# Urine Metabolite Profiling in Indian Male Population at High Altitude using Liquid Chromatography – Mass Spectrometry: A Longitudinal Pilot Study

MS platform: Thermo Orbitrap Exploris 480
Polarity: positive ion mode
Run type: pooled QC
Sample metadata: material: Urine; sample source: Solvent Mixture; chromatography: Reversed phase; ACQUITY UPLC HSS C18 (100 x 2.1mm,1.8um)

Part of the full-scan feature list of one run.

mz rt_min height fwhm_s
361.1179 3.70 2.6e6 6
276.1807 3.72 7.1e6 5
116.0706 3.72 5.2e6 30
477.1732 3.72 5.0e6 4
375.2241 3.72 4.5e6 5
639.2191 3.72 4.5e6 4
452.1766 3.72 4.0e6 8
114.0643 3.72 3.5e6 4
481.1932 3.72 3.0e6 5
125.1074 3.72 2.9e6 5
237.0871 3.72 2.6e6 7
238.0712 3.73 6.5e6 6
277.0796 3.73 4.1e6 6
109.0284 3.73 3.4e6 6
223.1078 3.73 2.4e6 6
218.1388 3.75 1.4e7 7
200.1282 3.75 1.0e7 7
102.1277 3.75 9.9e6 141
305.0868 3.75 4.8e6 6
170.1176 3.75 2.9e6 8
855.3354 3.75 2.3e6 5
207.0509 3.76 6.1e6 5
268.1042 3.76 2.8e6 4
546.5844 3.76 2.5e6 4
216.0868 3.78 1.0e7 6
198.0762 3.78 9.6e6 5
202.1075 3.78 9.5e6 6
118.0863 3.78 8.1e6 8
242.0999 3.78 5.6e6 6
311.1239 3.78 5.2e6 6
161.0921 3.78 4.3e6 7
184.0969 3.78 4.0e6 6
256.0793 3.78 2.7e6 5
143.0526 3.78 2.5e6 6
531.1824 3.80 1.5e7 6
194.1036 3.80 1.1e7 3
331.0960 3.80 1.0e7 5
183.1129 3.80 3.4e6 6
256.1181 3.80 2.9e6 11
812.8688 3.80 2.3e6 8
247.1290 3.81 1.9e7 7
303.0953 3.81 8.9e6 7
264.0867 3.81 6.5e6 6
438.1876 3.81 5.0e6 5
527.2351 3.81 4.8e6 5
470.1773 3.81 4.7e6 6
561.2194 3.81 3.7e6 4
265.0741 3.81 3.6e6 6
107.0494 3.81 3.3e6 5
129.0659 3.81 3.3e6 12
253.1185 3.81 3.1e6 5
334.1861 3.81 2.5e6 5
319.0692 3.81 2.4e6 5
110.0601 3.83 1.4e7 6
130.0499 3.83 1.4e7 21
263.1028 3.83 6.3e6 6
196.0969 3.83 4.8e6 5
394.1722 3.83 4.7e6 6
362.1085 3.83 2.8e6 8
141.1387 3.83 2.6e6 5
583.2011 3.83 2.4e6 4
295.0860 3.84 1.3e7 5
197.0670 3.84 6.2e6 4
139.1230 3.84 3.4e6 5
460.0975 3.84 3.1e6 5
170.0812 3.84 3.0e6 10
195.1228 3.84 2.5e6 6
696.3176 3.86 7.8e6 3
152.1070 3.86 3.6e6 6
610.2831 3.86 3.5e6 5
155.0816 3.86 3.5e6 11
322.1684 3.86 3.1e6 6
222.1126 3.86 2.9e6 6
183.0764 3.86 2.7e6 6
389.2020 3.88 4.3e6 5
236.0952 3.88 4.2e6 5
301.1032 3.88 2.5e6 5
558.2519 3.89 9.9e6 5
173.0809 3.89 6.0e6 6
496.1663 3.89 4.1e6 5
233.1516 3.89 3.9e6 5
718.2823 3.89 2.7e6 4
184.0605 3.91 1.6e7 7
288.1443 3.91 1.1e7 6
182.0809 3.91 7.5e6 4
423.1864 3.91 7.1e6 5
312.1014 3.91 6.5e6 5
440.2136 3.91 5.1e6 8
231.0839 3.91 4.1e6 5
254.1137 3.91 3.8e6 5
209.1020 3.91 3.0e6 5
304.1505 3.91 2.9e6 5
254.1600 3.91 2.8e6 5
789.3437 3.91 2.7e6 3
567.3137 3.91 2.5e6 8
200.0918 3.91 2.5e6 6
549.2468 3.93 1.3e7 6
223.1078 3.93 1.1e7 4
180.0656 3.93 1.0e7 17
218.0425 3.93 7.4e6 5
361.1720 3.93 6.9e6 6
207.0509 3.94 6.2e6 5
260.0588 3.94 3.2e6 10
189.1023 3.94 2.9e6 5
390.1398 3.94 2.7e6 4
358.1136 3.96 2.1e7 5
380.0955 3.96 1.2e7 5
553.1668 3.96 4.1e6 4
143.0526 3.96 3.0e6 8
138.0550 3.96 3.0e6 8
276.1079 3.96 2.6e6 4
556.1809 3.96 2.5e6 6
318.1661 3.96 2.3e6 6
197.1285 3.96 2.3e6 6
223.1000 3.97 1.3e7 5
471.1725 3.97 8.8e6 5
715.2191 3.97 4.3e6 4
396.0694 3.97 3.5e6 5
263.1028 3.97 3.3e6 6
438.1974 3.97 2.9e6 15
403.1713 3.97 2.7e6 4
205.0894 3.97 2.5e6 4
398.1417 3.97 2.3e6 4
357.1044 3.99 1.4e7 5
238.0936 3.99 1.3e7 5
213.1235 3.99 9.2e6 5
750.6722 3.99 7.5e6 4
263.1392 3.99 7.2e6 5
287.1603 3.99 4.7e6 5
281.1068 3.99 3.4e6 5
278.1058 3.99 3.3e6 6
356.1707 3.99 2.8e6 4
344.2070 3.99 2.4e6 5
244.1293 3.99 2.3e6 7
382.1360 4.01 1.1e7 5
754.5918 4.01 5.5e6 3
309.1422 4.01 3.7e6 5
754.3412 4.01 3.6e6 3
316.2232 4.02 2.1e7 4
288.1444 4.02 1.8e7 5
297.1810 4.02 1.0e7 5
271.0749 4.02 8.4e6 5
328.2233 4.02 5.8e6 6
281.1861 4.02 5.3e6 5
314.1600 4.02 4.8e6 4
177.9992 4.02 4.5e6 5
230.1024 4.02 3.0e6 5
162.0550 4.02 2.6e6 9
456.7252 4.04 6.7e6 5
397.1108 4.04 4.2e6 5
821.2917 4.04 4.0e6 5
241.1185 4.04 3.3e6 4
261.0905 4.04 3.1e6 4
351.0317 4.04 2.9e6 5
121.0720 4.05 1.9e7 7
213.0983 4.05 1.1e7 5
223.1442 4.05 1.1e7 5
104.0706 4.05 8.1e6 12
229.1184 4.05 7.3e6 6
157.0721 4.05 6.9e6 7
146.0812 4.05 6.6e6 103
185.1034 4.05 6.2e6 5
621.2502 4.05 5.8e6 5
447.2164 4.05 5.3e6 4
376.1718 4.05 4.7e6 5
361.1721 4.05 4.5e6 6
1106.9803 4.05 4.3e6 4
110.0293 4.05 3.1e6 7
1107.4819 4.05 2.6e6 4
115.0866 4.05 2.5e6 16
195.1129 4.05 2.3e6 6
129.0546 4.07 1.9e7 3
326.1097 4.07 6.7e6 4
238.1076 4.07 5.9e6 5
1141.9972 4.07 5.8e6 3
201.1235 4.07 4.9e6 7
332.1705 4.07 4.9e6 5
432.1705 4.07 4.2e6 4
432.1615 4.07 4.0e6 4
643.0920 4.07 2.9e6 3
551.2087 4.09 6.6e6 5
187.1442 4.09 4.2e6 5
285.1269 4.09 4.0e6 5
198.1125 4.09 3.1e6 5
310.0922 4.09 2.8e6 6
334.1125 4.09 2.6e6 5
688.9825 4.09 2.4e6 6
425.1895 4.10 1.0e7 4
313.1277 4.10 1.0e7 4
296.1355 4.10 8.5e6 4
412.1651 4.10 5.3e6 5
181.0851 4.10 3.6e6 4
255.1341 4.12 1.7e7 5
605.2190 4.12 1.1e7 4
327.0688 4.12 8.5e6 7
670.2203 4.12 7.2e6 4
165.0546 4.12 6.1e6 3
243.1340 4.12 4.8e6 5
482.1695 4.12 4.8e6 4
101.0597 4.12 4.2e6 4
693.9826 4.12 3.5e6 4
350.1447 4.12 2.4e6 5
183.0652 4.14 9.3e6 4
381.0795 4.14 7.1e6 4
174.0220 4.14 6.7e6 8
359.0975 4.14 5.5e6 5
253.1297 4.14 4.9e6 4
156.0115 4.14 4.4e6 5
637.2239 4.14 3.3e6 5
472.1563 4.14 2.8e6 4
166.0863 4.14 2.7e6 41
226.1075 4.14 2.3e6 8
334.1862 4.15 1.6e7 4
225.1347 4.15 8.4e6 5
160.0969 4.15 6.4e6 6
173.0809 4.15 5.9e6 4
155.0703 4.15 5.8e6 5
329.0804 4.15 5.6e6 4
200.0377 4.15 5.1e6 5
324.1192 4.15 4.2e6 5
162.0220 4.15 4.2e6 6
137.0597 4.15 3.6e6 6
182.0271 4.15 2.4e6 4
224.1282 4.17 1.5e7 5
180.0656 4.17 8.5e6 12
151.1230 4.17 6.8e6 5
618.7837 4.17 4.0e6 5
115.0753 4.17 3.9e6 6
397.1973 4.17 3.6e6 6
263.1027 4.17 3.2e6 3
385.1124 4.17 2.6e6 4
268.1658 4.17 2.6e6 4
595.3199 4.17 2.4e6 5
171.0652 4.17 2.3e6 6
362.1560 4.18 1.2e7 5
346.2226 4.18 7.0e6 5
292.0851 4.18 5.9e6 5
683.6509 4.18 5.8e6 4
273.1446 4.18 3.4e6 5
414.1809 4.18 2.5e6 3
171.1492 4.18 2.5e6 6
182.0811 4.20 8.2e6 3
320.2069 4.20 7.3e6 4
334.1611 4.20 4.8e6 5
459.1725 4.20 4.8e6 5
436.2293 4.20 4.6e6 5
197.0810 4.20 4.4e6 6
376.1969 4.20 3.2e6 4
374.1083 4.20 2.9e6 5
307.0922 4.20 2.8e6 4
344.1455 4.20 2.5e6 5
255.0839 4.20 2.5e6 4
151.0754 4.20 2.4e6 5
209.0921 4.22 2.1e7 4
158.0812 4.22 1.6e7 4
391.2319 4.22 7.6e6 4
167.1179 4.22 7.2e6 5
190.1074 4.22 7.1e6 6
197.0558 4.22 6.4e6 5
230.1864 4.22 6.4e6 7
298.1880 4.22 5.2e6 6
267.0976 4.22 5.0e6 4
172.0969 4.22 4.7e6 10
256.0751 4.22 4.2e6 4
390.1398 4.22 3.8e6 11
389.1194 4.22 3.7e6 5
179.0704 4.22 3.6e6 6
241.1184 4.22 3.1e6 5
412.1817 4.22 3.0e6 5
223.0844 4.22 2.8e6 5
282.1449 4.22 2.5e6 4
441.1872 4.22 2.4e6 3
445.1819 4.22 2.3e6 4
143.1179 4.23 1.3e7 7
332.1341 4.23 9.3e6 5
139.1230 4.23 6.1e6 4
433.1456 4.23 6.0e6 5
375.1400 4.23 3.8e6 4
322.0704 4.23 3.4e6 5
187.1441 4.23 3.3e6 7
286.1286 4.23 3.3e6 4
307.1653 4.23 3.0e6 5
369.2498 4.23 2.4e6 4
297.1810 4.25 1.3e7 9
231.1340 4.25 1.1e7 5
368.1455 4.25 8.1e6 5
489.1177 4.25 7.0e6 4
724.3328 4.25 6.5e6 5
492.1840 4.25 5.0e6 4
394.1136 4.25 4.6e6 5
743.3403 4.25 4.5e6 5
190.0897 4.25 4.2e6 5
314.0919 4.25 3.8e6 4
218.0812 4.25 3.4e6 5
301.0490 4.25 3.2e6 4
392.1191 4.25 2.5e6 4
167.0340 4.25 2.4e6 4
409.1721 4.25 2.4e6 3
121.0284 4.27 2.0e7 5
277.1185 4.27 1.2e7 6
418.1346 4.27 6.3e6 4
368.0978 4.27 4.3e6 4
165.0910 4.27 4.3e6 7
266.0330 4.27 3.7e6 5
418.1724 4.27 3.6e6 5
278.1058 4.27 2.3e6 6
143.0703 4.28 1.8e7 5
262.0745 4.28 1.3e7 5
409.2085 4.28 7.2e6 4
183.1016 4.28 7.0e6 6
273.1446 4.28 6.0e6 4
385.1246 4.28 4.7e6 4
313.1032 4.28 4.7e6 5
193.0973 4.28 3.5e6 5
355.1865 4.28 2.9e6 4
419.1664 4.28 2.5e6 5
302.0669 4.28 2.5e6 5
312.0572 4.28 2.3e6 4
370.1135 4.28 2.3e6 5
253.1184 4.30 1.7e7 4
661.8022 4.30 1.4e7 5
318.1912 4.30 1.4e7 5
195.1129 4.30 5.3e6 6
301.0854 4.30 5.1e6 4
285.1446 4.30 4.6e6 5
165.1386 4.30 4.4e6 5
209.1285 4.30 3.9e6 5
192.1020 4.30 3.5e6 5
271.1290 4.30 3.2e6 5
228.1343 4.30 2.8e6 4
148.1121 4.31 1.9e7 5
245.1497 4.31 1.4e7 4
219.1129 4.31 1.2e7 4
316.1756 4.31 1.1e7 5
170.0812 4.31 6.5e6 6
508.2291 4.31 6.3e6 4
459.1072 4.31 5.5e6 4
220.1544 4.31 5.0e6 5
299.1239 4.31 4.5e6 5
176.1070 4.31 4.5e6 4
441.2236 4.31 4.3e6 10
126.0550 4.31 3.5e6 5
183.1129 4.31 3.4e6 6
396.1867 4.31 3.1e6 6
277.1547 4.31 2.8e6 4
356.1451 4.31 2.5e6 4
626.2837 4.33 2.1e7 6
259.2017 4.33 1.5e7 5
486.2562 4.33 1.1e7 4
215.0915 4.33 7.2e6 5
633.8016 4.33 7.2e6 5
328.1868 4.33 6.3e6 4
356.1343 4.33 6.1e6 5
195.0652 4.33 5.4e6 5
197.0809 4.33 4.0e6 6
196.0968 4.33 3.7e6 13
161.0631 4.33 2.9e6 5
244.1544 4.33 2.7e6 6
635.2890 4.33 2.6e6 6
231.1704 4.33 2.5e6 6
288.1806 4.33 2.5e6 6
275.1239 4.33 2.3e6 5
158.0965 4.33 2.3e6 5
287.1603 4.35 8.7e6 5
442.2076 4.35 5.4e6 5
348.1478 4.35 3.3e6 6
311.1239 4.35 3.3e6 5
162.0550 4.35 2.5e6 5
337.0854 4.35 2.3e6 6
358.1135 4.35 2.3e6 5
332.1706 4.36 1.5e7 4
180.0656 4.36 9.2e6 8
114.0913 4.36 7.5e6 5
153.0547 4.36 3.8e6 6
393.1691 4.36 3.3e6 4
107.0492 4.36 2.7e6 6
465.1622 4.36 2.4e6 5
174.1125 4.38 1.6e7 4
100.0757 4.38 1.5e7 5
160.0969 4.38 1.0e7 7
346.1135 4.38 9.5e6 5
312.1015 4.38 8.7e6 4
171.0653 4.38 6.0e6 5
318.1661 4.38 3.2e6 6
223.1000 4.38 3.2e6 5
367.1502 4.38 3.2e6 10
551.2385 4.38 2.6e6 4
375.1876 4.38 2.5e6 5
214.0534 4.38 2.5e6 4
427.2442 4.38 2.4e6 9
344.2070 4.40 1.2e7 5
726.8337 4.40 6.3e6 6
127.0390 4.40 5.8e6 7
280.1215 4.40 4.7e6 5
412.1572 4.40 4.4e6 4
215.1391 4.40 4.2e6 5
213.1235 4.40 3.3e6 6
394.1713 4.40 2.7e6 13
326.1447 4.41 8.3e6 5
169.0496 4.41 7.8e6 5
